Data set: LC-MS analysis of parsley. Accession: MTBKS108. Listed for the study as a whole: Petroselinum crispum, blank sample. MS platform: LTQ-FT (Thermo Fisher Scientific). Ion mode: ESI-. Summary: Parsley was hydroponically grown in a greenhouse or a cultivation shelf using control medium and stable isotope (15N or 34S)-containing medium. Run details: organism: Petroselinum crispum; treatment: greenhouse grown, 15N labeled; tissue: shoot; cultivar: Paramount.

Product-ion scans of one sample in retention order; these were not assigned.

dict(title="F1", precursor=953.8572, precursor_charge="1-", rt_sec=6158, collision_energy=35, mz=np.array([699.5552, 937.7504]), y=np.array([95, 100]))

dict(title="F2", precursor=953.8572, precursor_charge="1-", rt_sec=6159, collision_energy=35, mz=np.array([699.6665, 700.5714, 938.2729, 938.9721]), y=np.array([25, 57, 6, 100]))

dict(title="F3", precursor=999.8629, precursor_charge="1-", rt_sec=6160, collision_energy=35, mz=np.array([601.3248, 609.0947, 670.2438, 708.7089, 778.5428, 854.7448, 866.5708, 870.5063, 897.6996, 942.8954, 956.8174, 982.7712, 983.6588, 996.5728]), y=np.array([6, 15, 8, 6, 7, 6, 12, 11, 6, 10, 23, 100, 45, 9]))

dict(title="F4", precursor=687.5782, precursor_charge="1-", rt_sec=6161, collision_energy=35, mz=np.array([599.0004, 641.6437, 643.5219, 669.3588, 671.7688]), y=np.array([3, 100, 4, 8, 4]))

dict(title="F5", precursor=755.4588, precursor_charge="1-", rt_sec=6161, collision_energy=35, mz=np.array([383.2163, 479.6533, 508.5570, 563.5478, 693.6491, 697.4048, 701.6351, 709.1104, 711.0689, 711.7493, 719.3389, 724.9469, 736.6450, 737.5460]), y=np.array([6, 9, 7, 5, 11, 15, 100, 30, 11, 21, 13, 8, 11, 32]))

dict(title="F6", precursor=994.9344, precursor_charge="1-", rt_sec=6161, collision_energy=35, mz=np.array([595.5085, 708.1409, 724.3050, 840.9956, 847.5681, 902.5552, 906.7263, 934.9438, 952.8937, 961.7324, 975.2192, 977.2654, 988.6935]), y=np.array([13, 9, 38, 14, 27, 19, 15, 12, 28, 21, 31, 100, 10]))

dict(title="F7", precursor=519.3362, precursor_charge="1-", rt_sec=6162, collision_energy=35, mz=np.array([265.0784, 463.3998, 475.4131, 476.4003, 501.3353, 502.3871, 503.3828, 504.4192]), y=np.array([15, 3, 34, 11, 100, 35, 43, 16]))

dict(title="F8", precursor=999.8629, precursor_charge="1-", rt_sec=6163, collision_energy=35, mz=np.array([403.0203, 467.5023, 701.9830, 740.6007, 746.7314, 780.8783, 790.4232, 903.9508, 939.7786, 955.6793, 957.1069, 981.4523, 982.6292, 983.7122]), y=np.array([7, 5, 5, 5, 9, 5, 8, 8, 22, 4, 9, 9, 100, 9]))

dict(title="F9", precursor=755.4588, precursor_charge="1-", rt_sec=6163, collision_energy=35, mz=np.array([279.3430, 564.0894, 660.9831, 664.5873, 677.1488, 694.3417, 695.5787, 699.5759, 700.7880, 701.5767, 709.1890, 711.3036, 736.8257, 737.6642]), y=np.array([7, 7, 8, 6, 6, 9, 6, 6, 10, 100, 47, 13, 11, 15]))

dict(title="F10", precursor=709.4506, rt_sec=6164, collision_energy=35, mz=np.array([211.2142, 279.2276, 429.3574, 445.3473, 447.2349, 690.7127, 691.6426]), y=np.array([11, 100, 7, 3, 19, 15, 12]))

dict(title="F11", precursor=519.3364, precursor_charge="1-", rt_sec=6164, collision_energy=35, mz=np.array([265.0405, 475.3179, 476.3051, 477.4053, 501.3603, 502.4854, 503.4185, 504.4152]), y=np.array([15, 32, 13, 3, 100, 36, 37, 14]))

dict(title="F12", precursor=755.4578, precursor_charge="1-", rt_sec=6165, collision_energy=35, mz=np.array([493.4434, 495.3673, 579.6728, 635.1358, 683.6917, 695.2725, 701.5742, 709.2090, 710.9815, 711.7629, 719.4415, 721.5386, 736.5864, 737.4457]), y=np.array([6, 5, 5, 8, 6, 7, 64, 100, 12, 7, 8, 5, 9, 11]))

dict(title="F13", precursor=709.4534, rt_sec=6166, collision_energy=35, mz=np.array([211.2022, 279.2662, 429.2250, 447.2993, 665.4955, 690.5965, 691.5444]), y=np.array([11, 100, 6, 16, 3, 14, 11]))

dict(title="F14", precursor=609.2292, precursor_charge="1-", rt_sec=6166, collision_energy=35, mz=np.array([533.2845, 547.6323, 549.5982, 565.5126, 577.0894, 590.5096, 591.4937]), y=np.array([100, 6, 5, 4, 30, 7, 13]))

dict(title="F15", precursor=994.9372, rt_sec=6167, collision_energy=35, mz=np.array([540.8640, 609.0154, 662.3378, 668.6683, 709.4692, 838.5281, 906.8726, 908.9888, 915.6146, 920.4473, 935.8572, 974.8129, 976.4304, 977.2911]), y=np.array([16, 24, 36, 42, 69, 25, 15, 19, 50, 16, 51, 16, 57, 100]))

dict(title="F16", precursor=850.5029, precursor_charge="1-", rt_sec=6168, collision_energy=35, mz=np.array([278.3247, 686.5205, 703.7404, 704.6249, 786.2933, 789.5734, 790.8057, 791.7419, 803.9139, 804.5848, 813.9606, 831.8571, 832.7615, 834.4655]), y=np.array([19, 28, 90, 100, 24, 29, 26, 20, 35, 29, 39, 46, 58, 37]))

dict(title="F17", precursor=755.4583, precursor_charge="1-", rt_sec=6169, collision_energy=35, mz=np.array([279.1897, 448.3815, 546.6685, 594.5428, 635.3568, 671.6041, 696.9634, 701.4122, 702.5687, 708.0065, 710.2847, 712.6600, 719.8077, 738.3248]), y=np.array([6, 6, 6, 5, 8, 11, 6, 12, 80, 7, 100, 11, 11, 13]))

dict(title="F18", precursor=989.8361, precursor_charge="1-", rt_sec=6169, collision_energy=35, mz=np.array([591.8213, 679.8330, 688.3246, 759.5872, 762.0070, 804.3002, 866.8595, 884.9363, 926.9990, 946.4417, 947.4944, 948.8833, 962.5265, 971.8402]), y=np.array([18, 29, 41, 15, 18, 16, 15, 43, 19, 21, 100, 41, 21, 21]))

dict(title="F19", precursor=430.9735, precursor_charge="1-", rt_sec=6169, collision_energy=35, mz=np.array([143.9172, 144.9931, 159.0943, 160.8807, 161.9518, 169.0129, 281.1326, 368.4054, 394.3283, 395.2326, 396.4388, 412.2451, 413.3169, 415.1735]), y=np.array([7, 7, 5, 7, 10, 10, 13, 6, 15, 6, 5, 100, 21, 18]))

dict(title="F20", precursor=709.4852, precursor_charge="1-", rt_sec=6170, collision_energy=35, mz=np.array([279.2903, 429.2799, 447.2013, 448.2088, 649.6672, 691.4913, 692.5654]), y=np.array([100, 4, 13, 5, 3, 14, 5]))

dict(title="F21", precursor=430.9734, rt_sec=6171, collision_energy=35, mz=np.array([143.8321, 144.8703, 160.0172, 160.9239, 161.9229, 169.0180, 176.9920, 281.0207, 394.2182, 397.2274, 412.2721, 413.3234, 415.2361, 416.2030]), y=np.array([7, 6, 10, 6, 6, 12, 6, 17, 14, 13, 100, 19, 20, 6]))

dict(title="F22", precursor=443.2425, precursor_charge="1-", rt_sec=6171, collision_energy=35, mz=np.array([243.0385, 292.9517, 333.3016, 355.3394, 371.0787, 374.0742, 381.3641, 383.3530, 385.1528, 387.4214, 399.3499, 407.2884, 424.3750, 425.3842]), y=np.array([23, 39, 10, 14, 14, 15, 29, 46, 16, 21, 25, 19, 33, 100]))

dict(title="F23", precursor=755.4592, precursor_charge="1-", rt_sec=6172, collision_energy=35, mz=np.array([666.6514, 679.7944, 687.2368, 698.2936, 700.7704, 702.2704, 702.8817, 709.6207, 710.2880, 711.7980, 713.1395, 720.4219, 737.5048, 738.6085]), y=np.array([9, 13, 12, 10, 8, 71, 58, 51, 100, 9, 8, 16, 42, 29]))

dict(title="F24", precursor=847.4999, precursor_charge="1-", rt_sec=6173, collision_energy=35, mz=np.array([683.5322, 701.4158, 828.6092, 829.6988]), y=np.array([7, 100, 4, 4]))

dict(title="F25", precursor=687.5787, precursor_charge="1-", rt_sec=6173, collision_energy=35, mz=np.array([282.3072, 529.3597, 619.7819, 625.6783, 628.1815, 641.5847, 642.6334, 652.5928, 670.5747, 671.4321]), y=np.array([3, 3, 4, 3, 3, 9, 100, 4, 4, 8]))

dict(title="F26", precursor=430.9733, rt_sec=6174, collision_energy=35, mz=np.array([143.9350, 144.8466, 160.9205, 163.0448, 168.9748, 175.9963, 176.9214, 280.9245, 394.2071, 397.2289, 400.2736, 412.2365, 413.3088, 415.2570]), y=np.array([12, 6, 6, 6, 22, 8, 7, 23, 13, 7, 6, 100, 31, 21]))

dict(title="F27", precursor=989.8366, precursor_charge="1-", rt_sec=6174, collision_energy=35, mz=np.array([487.5343, 601.5818, 660.0875, 680.5524, 760.1876, 773.7428, 777.6163, 881.1078, 903.5338, 929.9200, 954.6240, 971.5978, 972.3291, 973.7600]), y=np.array([19, 27, 23, 27, 20, 53, 39, 27, 19, 36, 17, 23, 63, 100]))

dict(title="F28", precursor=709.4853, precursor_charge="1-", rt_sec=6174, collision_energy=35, mz=np.array([279.2155, 280.3157, 447.3309, 448.2657, 647.7827, 691.6361, 692.6086]), y=np.array([100, 28, 16, 4, 3, 15, 8]))

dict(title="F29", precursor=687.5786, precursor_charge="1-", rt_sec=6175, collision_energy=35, mz=np.array([626.2661, 630.1152, 641.8563, 642.7216, 670.5126, 671.5716]), y=np.array([4, 4, 9, 100, 9, 7]))

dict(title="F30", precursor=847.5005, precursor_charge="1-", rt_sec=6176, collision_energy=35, mz=np.array([683.5688, 701.4653, 829.0830, 829.7830]), y=np.array([7, 100, 5, 4]))

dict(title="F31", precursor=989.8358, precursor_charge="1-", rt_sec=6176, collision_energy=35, mz=np.array([529.2308, 718.1187, 899.8896, 913.1876, 932.7031, 971.8055]), y=np.array([17, 24, 62, 17, 17, 100]))

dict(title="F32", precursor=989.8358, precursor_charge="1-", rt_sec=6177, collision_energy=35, mz=np.array([348.2812, 397.4809, 703.6406, 777.5953, 808.3613, 872.8806, 889.0144, 902.9990, 904.0383, 907.1874, 939.0111, 971.8440]), y=np.array([95, 100, 68, 35, 72, 45, 39, 72, 45, 92, 55, 52]))

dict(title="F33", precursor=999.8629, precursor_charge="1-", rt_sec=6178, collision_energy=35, mz=np.array([675.6610, 707.6443, 900.1611, 903.1335, 939.2732, 939.8990, 954.7931, 981.4440, 982.6354]), y=np.array([5, 4, 8, 15, 25, 11, 10, 100, 57]))

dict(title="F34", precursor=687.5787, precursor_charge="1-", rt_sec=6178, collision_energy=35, mz=np.array([641.8725, 642.6245, 643.6107, 644.6885, 669.1229, 669.7237, 670.4872, 671.6662]), y=np.array([11, 100, 7, 7, 5, 3, 6, 8]))

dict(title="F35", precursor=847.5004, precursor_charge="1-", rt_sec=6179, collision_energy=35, mz=np.array([683.5359, 701.4501, 828.7612, 829.5953]), y=np.array([6, 100, 4, 4]))

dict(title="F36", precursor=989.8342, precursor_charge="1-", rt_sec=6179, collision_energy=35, mz=np.array([482.9965, 751.5033, 752.7361, 869.4651, 909.9937, 910.6997, 915.9462, 921.1055, 929.8402, 933.5818, 943.5348, 945.7642, 953.8032, 971.3998]), y=np.array([30, 30, 28, 35, 24, 36, 63, 100, 42, 41, 29, 33, 35, 81]))

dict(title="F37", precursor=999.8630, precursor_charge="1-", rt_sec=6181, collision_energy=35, mz=np.array([481.4702, 759.2802, 763.5350, 767.4963, 788.0726, 803.0502, 835.9254, 837.1322, 926.8195, 938.2278, 956.4220, 981.5479, 982.2666, 983.6129]), y=np.array([13, 18, 16, 9, 10, 23, 28, 9, 53, 11, 7, 100, 35, 12]))

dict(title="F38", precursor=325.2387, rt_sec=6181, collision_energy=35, mz=np.array([170.0227, 182.9536, 184.0323, 197.1755, 198.0508, 225.1010, 253.2148, 261.3102, 263.2815, 265.3062, 267.1705, 281.2092, 297.2789, 307.2632]), y=np.array([6, 100, 17, 6, 9, 5, 68, 7, 7, 9, 4, 53, 5, 36]))

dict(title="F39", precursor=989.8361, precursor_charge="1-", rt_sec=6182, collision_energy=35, mz=np.array([479.4489, 528.9727, 535.5489, 591.5925, 661.6116, 729.9395, 841.4080, 873.8226, 909.8735, 921.3950, 937.7952, 945.6544, 970.3900, 972.0507]), y=np.array([29, 100, 52, 67, 67, 70, 52, 26, 68, 30, 35, 32, 26, 38]))

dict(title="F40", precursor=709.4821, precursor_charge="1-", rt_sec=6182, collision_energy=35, mz=np.array([279.2664, 447.2057, 448.3929, 649.5537, 691.7292, 692.7444]), y=np.array([100, 11, 7, 4, 14, 5]))

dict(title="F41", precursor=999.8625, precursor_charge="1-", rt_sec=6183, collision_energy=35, mz=np.array([773.9452, 865.9093, 883.5187, 884.3295, 927.8013, 956.0508, 961.6394, 969.9258, 981.8433, 982.6631]), y=np.array([10, 18, 20, 6, 14, 20, 6, 43, 100, 31]))

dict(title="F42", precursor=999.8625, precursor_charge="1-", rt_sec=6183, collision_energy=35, mz=np.array([417.4826, 453.2793, 614.0004, 757.8707, 795.5311, 897.8467, 914.1602, 929.5901, 940.0148, 943.8877, 957.7036, 958.5636, 983.4397, 984.4919]), y=np.array([24, 68, 19, 10, 11, 29, 14, 26, 16, 18, 100, 19, 37, 33]))

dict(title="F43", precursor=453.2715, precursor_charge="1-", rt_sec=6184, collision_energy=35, mz=np.array([391.3861, 395.4467, 407.2495, 409.3858, 434.7667, 435.4859]), y=np.array([11, 4, 100, 6, 5, 22]))

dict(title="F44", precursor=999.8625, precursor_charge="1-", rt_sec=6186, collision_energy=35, mz=np.array([466.7182, 547.3828, 565.7191, 592.0234, 641.1418, 663.8276, 729.5153, 747.6414, 829.3024, 927.2896, 941.5753, 958.2273, 965.8936, 983.8223]), y=np.array([11, 11, 25, 11, 18, 12, 37, 11, 12, 26, 29, 14, 20, 100]))

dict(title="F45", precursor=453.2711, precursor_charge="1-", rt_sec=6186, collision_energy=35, mz=np.array([407.2817, 409.4325, 434.8124, 435.4753]), y=np.array([100, 10, 8, 26]))

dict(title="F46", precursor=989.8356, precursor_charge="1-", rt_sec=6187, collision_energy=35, mz=np.array([381.6902, 708.0198, 708.9544, 737.5067, 739.5816, 746.0883, 747.8723, 763.1478, 801.4401, 874.7714, 904.9604, 917.7600, 932.0905, 955.0435]), y=np.array([26, 36, 47, 50, 29, 19, 31, 35, 36, 40, 36, 22, 28, 100]))

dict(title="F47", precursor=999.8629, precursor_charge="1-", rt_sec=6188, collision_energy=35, mz=np.array([391.2430, 423.7762, 541.5649, 645.4488, 677.6240, 819.4249, 853.2786, 939.9595, 943.6674, 957.3733, 958.1758, 972.9082, 983.5938, 984.6471]), y=np.array([17, 13, 15, 12, 10, 27, 10, 55, 31, 26, 44, 25, 100, 32]))

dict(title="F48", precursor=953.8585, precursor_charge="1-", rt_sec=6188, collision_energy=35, mz=np.array([699.6645, 937.7737]), y=np.array([75, 100]))

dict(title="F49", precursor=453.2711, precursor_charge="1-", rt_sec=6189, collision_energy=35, mz=np.array([391.4223, 395.3671, 407.2851, 409.4392, 435.3378]), y=np.array([23, 5, 100, 9, 32]))

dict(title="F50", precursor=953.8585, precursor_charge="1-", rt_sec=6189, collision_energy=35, mz=np.array([699.6063, 700.6207, 938.8240]), y=np.array([30, 63, 100]))

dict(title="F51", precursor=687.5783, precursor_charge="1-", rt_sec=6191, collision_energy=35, mz=np.array([281.3412, 641.6402, 642.8297, 643.6685, 669.4423, 671.7162]), y=np.array([4, 100, 3, 5, 4, 4]))

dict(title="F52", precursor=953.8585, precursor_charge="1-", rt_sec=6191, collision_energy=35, mz=np.array([699.1184, 699.7336, 937.2175, 937.8388]), y=np.array([8, 81, 5, 100]))

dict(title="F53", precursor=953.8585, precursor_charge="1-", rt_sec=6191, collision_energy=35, mz=np.array([699.7792, 700.7134, 938.1263, 938.8760]), y=np.array([31, 56, 8, 100]))

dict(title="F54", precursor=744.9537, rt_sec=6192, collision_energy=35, mz=np.array([412.2872, 413.2982, 414.2903, 681.0309, 726.6151]), y=np.array([9, 14, 23, 100, 7]))

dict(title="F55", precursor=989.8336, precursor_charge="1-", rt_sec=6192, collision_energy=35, mz=np.array([670.6189, 686.9206, 720.0762, 725.5837, 744.9822, 759.9885, 798.2379, 890.5547, 925.9961, 931.5837, 955.7065, 960.6373, 971.8743, 974.0215]), y=np.array([23, 23, 29, 33, 32, 40, 45, 43, 27, 56, 27, 61, 73, 100]))

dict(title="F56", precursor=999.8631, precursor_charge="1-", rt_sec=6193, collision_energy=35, mz=np.array([477.8158, 587.2538, 628.7968, 666.6730, 701.4814, 731.3746, 774.4387, 777.4884, 852.7627, 910.6934, 918.2302, 967.2076, 982.6207, 983.2234]), y=np.array([23, 19, 7, 10, 21, 5, 18, 7, 6, 4, 13, 11, 100, 16]))

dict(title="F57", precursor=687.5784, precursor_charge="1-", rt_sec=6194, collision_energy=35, mz=np.array([641.5687, 643.1860, 667.0999, 669.6669]), y=np.array([100, 3, 4, 3]))

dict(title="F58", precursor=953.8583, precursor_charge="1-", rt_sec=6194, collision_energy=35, mz=np.array([699.6501, 937.8094]), y=np.array([85, 100]))

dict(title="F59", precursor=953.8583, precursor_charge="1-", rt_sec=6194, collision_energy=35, mz=np.array([699.5867, 700.7522, 938.8123]), y=np.array([32, 76, 100]))

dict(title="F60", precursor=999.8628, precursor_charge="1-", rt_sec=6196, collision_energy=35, mz=np.array([491.4579, 729.9116, 751.6846, 774.3271, 790.6718, 801.2941, 875.5006, 921.0969, 941.1224, 957.1063, 957.8447, 962.3645, 982.4948, 983.5254]), y=np.array([8, 10, 5, 13, 24, 8, 15, 8, 15, 10, 11, 12, 100, 15]))

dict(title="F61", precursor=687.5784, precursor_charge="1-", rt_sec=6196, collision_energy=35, mz=np.array([603.1904, 641.5895, 669.4135]), y=np.array([3, 100, 6]))

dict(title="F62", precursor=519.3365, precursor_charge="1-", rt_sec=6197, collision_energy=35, mz=np.array([265.0784, 475.3107, 476.3764, 501.4023, 502.3765, 503.3497, 504.3869]), y=np.array([15, 37, 12, 100, 30, 39, 15]))

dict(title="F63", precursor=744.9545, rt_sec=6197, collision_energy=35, mz=np.array([412.2951, 413.2600, 414.2380, 680.9450, 701.5064, 726.5923, 727.6524]), y=np.array([9, 14, 21, 100, 6, 6, 3]))

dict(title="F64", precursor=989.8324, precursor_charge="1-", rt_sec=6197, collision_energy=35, mz=np.array([519.5128, 653.0118, 679.2220, 690.1155, 761.4058, 788.4091, 797.4581, 901.9534, 925.3112, 931.4390, 945.6141, 949.7106, 955.6428, 973.7744]), y=np.array([68, 41, 88, 45, 100, 45, 43, 70, 93, 57, 60, 61, 88, 64]))

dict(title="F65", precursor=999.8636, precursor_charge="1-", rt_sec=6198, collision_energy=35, mz=np.array([625.4788, 643.6548, 789.4248, 795.2118, 885.0162, 919.1628, 927.9786, 935.0261, 939.2148, 940.2687, 956.8491, 982.5854, 983.5682]), y=np.array([32, 21, 22, 24, 13, 43, 9, 28, 21, 10, 94, 100, 12]))

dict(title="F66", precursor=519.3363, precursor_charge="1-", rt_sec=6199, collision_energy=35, mz=np.array([265.0370, 475.3871, 476.3536, 477.3943, 501.3534, 502.3936, 503.3737, 504.3981]), y=np.array([15, 40, 10, 5, 100, 39, 47, 18]))

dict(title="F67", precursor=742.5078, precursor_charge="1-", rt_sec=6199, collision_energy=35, mz=np.array([412.2459, 724.5255]), y=np.array([100, 11]))

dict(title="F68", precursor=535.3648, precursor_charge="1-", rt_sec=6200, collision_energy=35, mz=np.array([199.1911, 255.0610, 273.2496, 279.3305, 281.1873, 461.2608, 467.2040, 473.4854, 475.2183, 489.3889, 490.3519, 491.5617, 517.4565, 519.5334]), y=np.array([8, 10, 30, 100, 6, 7, 13, 19, 9, 10, 5, 51, 52, 16]))

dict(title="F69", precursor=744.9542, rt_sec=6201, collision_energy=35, mz=np.array([412.2059, 413.2462, 414.3548, 681.0693, 701.7316, 726.5832, 727.6312]), y=np.array([10, 15, 18, 100, 4, 4, 6]))

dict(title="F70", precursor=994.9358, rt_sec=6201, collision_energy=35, mz=np.array([449.5245, 524.7544, 548.7045, 580.5500, 699.5260, 723.2459, 743.2115, 755.5072, 921.2362, 932.7393, 949.9257, 960.5376, 961.4987, 976.4686]), y=np.array([12, 9, 10, 12, 24, 13, 17, 8, 11, 15, 22, 10, 17, 100]))

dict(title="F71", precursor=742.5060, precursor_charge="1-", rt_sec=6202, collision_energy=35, mz=np.array([412.2154, 724.5712]), y=np.array([100, 12]))

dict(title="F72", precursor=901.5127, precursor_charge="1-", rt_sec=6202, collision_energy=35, mz=np.array([737.5074, 755.5319]), y=np.array([10, 100]))

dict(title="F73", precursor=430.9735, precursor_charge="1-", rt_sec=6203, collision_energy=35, mz=np.array([143.8234, 144.8319, 158.9581, 160.0277, 161.8893, 162.8778, 168.9030, 176.9476, 281.0044, 394.2243, 397.2584, 412.2804, 413.3386, 415.2944]), y=np.array([7, 6, 11, 8, 8, 6, 34, 6, 39, 14, 6, 100, 23, 19]))

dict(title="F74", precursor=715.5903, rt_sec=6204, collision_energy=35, mz=np.array([461.3793, 679.3103, 697.4997, 699.6209]), y=np.array([43, 6, 4, 100]))

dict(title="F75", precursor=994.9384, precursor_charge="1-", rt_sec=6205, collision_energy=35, mz=np.array([671.4641, 726.2220, 820.7041, 822.5481, 833.0994, 933.4319, 936.0104, 938.7446, 950.8593, 951.9060, 961.8064, 967.8621, 976.7097, 977.4968]), y=np.array([10, 12, 29, 11, 19, 13, 14, 9, 17, 11, 12, 11, 100, 27]))

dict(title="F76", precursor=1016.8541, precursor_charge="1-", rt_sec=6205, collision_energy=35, mz=np.array([533.3615, 689.7766, 709.5439, 715.4208, 762.4882, 763.7018, 804.5662, 957.4985, 958.4805, 973.7632, 987.6746, 999.7140, 1001.4521, 1002.0884]), y=np.array([17, 13, 15, 28, 37, 18, 12, 12, 16, 30, 23, 15, 100, 29]))

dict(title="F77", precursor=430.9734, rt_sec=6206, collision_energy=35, mz=np.array([143.9127, 144.8910, 160.0036, 169.0466, 176.9563, 219.0287, 230.9908, 268.9987, 281.0301, 394.3231, 397.3021, 412.2528, 413.3220, 415.2263]), y=np.array([5, 6, 7, 34, 5, 6, 7, 6, 47, 8, 8, 100, 19, 18]))

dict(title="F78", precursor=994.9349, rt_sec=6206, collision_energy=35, mz=np.array([591.4179, 637.6808, 638.8071, 658.6691, 706.0900, 724.5229, 740.7713, 905.6508, 920.9626, 931.1328, 947.7744, 976.6687, 977.7632, 978.8557]), y=np.array([18, 93, 17, 14, 41, 38, 18, 15, 14, 19, 24, 70, 100, 18]))

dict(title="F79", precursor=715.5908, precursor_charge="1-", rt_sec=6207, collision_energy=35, mz=np.array([461.3964, 679.3713, 697.5282, 699.6271]), y=np.array([45, 7, 4, 100]))

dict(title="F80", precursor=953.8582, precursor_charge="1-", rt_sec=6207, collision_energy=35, mz=np.array([471.4184, 700.6598, 701.6794, 939.9075]), y=np.array([3, 25, 56, 100]))

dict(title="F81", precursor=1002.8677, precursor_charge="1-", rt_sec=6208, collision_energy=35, mz=np.array([496.7052, 607.5869, 660.6096, 680.5654, 731.3135, 735.2437, 826.5461, 891.0168, 941.0450, 943.2404, 945.0940, 959.2013, 983.6340, 985.1118]), y=np.array([28, 42, 61, 37, 39, 30, 26, 29, 68, 28, 35, 44, 51, 100]))

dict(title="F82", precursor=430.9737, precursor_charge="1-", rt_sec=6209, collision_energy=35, mz=np.array([143.9395, 161.0526, 169.0205, 176.9174, 230.9183, 269.0441, 281.1216, 394.3391, 397.3108, 411.6737, 412.3097, 413.3089, 415.1235, 416.2698]), y=np.array([7, 8, 45, 7, 7, 6, 70, 9, 9, 8, 100, 20, 26, 7]))

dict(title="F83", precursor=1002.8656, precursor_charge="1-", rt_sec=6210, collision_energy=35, mz=np.array([605.7428, 691.9448, 718.6920, 787.0579, 943.7570, 944.4659, 956.3842, 958.0573, 958.8738, 984.4525, 987.8331, 1002.8528]), y=np.array([9, 6, 8, 5, 7, 5, 6, 7, 19, 100, 6, 6]))

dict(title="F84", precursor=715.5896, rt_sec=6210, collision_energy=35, mz=np.array([461.2970, 679.2879, 697.5108, 699.5964]), y=np.array([44, 6, 5, 100]))

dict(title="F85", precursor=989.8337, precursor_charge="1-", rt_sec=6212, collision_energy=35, mz=np.array([647.5742, 745.6243, 765.6020, 823.9639, 844.7372, 889.6162, 897.5729, 912.3647, 915.6337, 931.9951, 945.9502, 957.4755, 961.8835, 971.7776]), y=np.array([14, 20, 18, 28, 21, 100, 17, 13, 19, 19, 28, 12, 30, 69]))

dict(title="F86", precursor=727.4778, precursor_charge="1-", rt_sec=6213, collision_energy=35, mz=np.array([413.3416, 431.4207, 461.4763, 523.2021, 579.5653, 581.4868, 641.1707, 662.9021, 667.0068, 668.1251, 683.6913, 708.5671, 709.4324, 711.3901]), y=np.array([14, 7, 10, 7, 8, 100, 7, 23, 10, 8, 9, 16, 35, 19]))

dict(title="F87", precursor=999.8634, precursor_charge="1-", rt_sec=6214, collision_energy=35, mz=np.array([584.3525, 765.4572, 981.6138, 982.6680, 993.6958]), y=np.array([18, 17, 100, 60, 13]))

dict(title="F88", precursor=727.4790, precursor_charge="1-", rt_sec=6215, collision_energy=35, mz=np.array([285.3096, 325.3587, 413.1909, 431.3517, 467.2958, 523.3464, 563.4579, 581.5281, 641.4620, 643.0069, 662.9902, 708.6917, 709.6261, 711.5616]), y=np.array([8, 5, 5, 15, 5, 6, 5, 100, 6, 10, 18, 6, 36, 15]))

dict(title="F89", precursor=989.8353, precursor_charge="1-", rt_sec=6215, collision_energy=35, mz=np.array([529.5426, 559.4005, 649.5545, 661.4589, 713.4175, 861.6636, 869.2179, 887.7800, 931.5204, 945.2375, 946.9576, 948.4637, 953.8080, 973.4730]), y=np.array([50, 46, 55, 55, 67, 34, 57, 75, 41, 34, 38, 50, 100, 34]))

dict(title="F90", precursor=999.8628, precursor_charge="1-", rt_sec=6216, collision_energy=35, mz=np.array([605.6075, 623.7792, 799.9475, 835.9260, 843.8196, 858.4595, 945.8054, 981.4214, 982.5466]), y=np.array([6, 4, 4, 8, 7, 5, 5, 100, 38]))

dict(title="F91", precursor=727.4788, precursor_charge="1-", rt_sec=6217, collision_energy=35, mz=np.array([285.0828, 413.3843, 431.1996, 581.5087, 641.4501, 643.0706, 662.9677, 667.3342, 682.6953, 683.5236, 708.8615, 709.6662, 711.7006, 712.6660]), y=np.array([9, 7, 10, 100, 6, 10, 13, 5, 5, 7, 23, 33, 10, 12]))
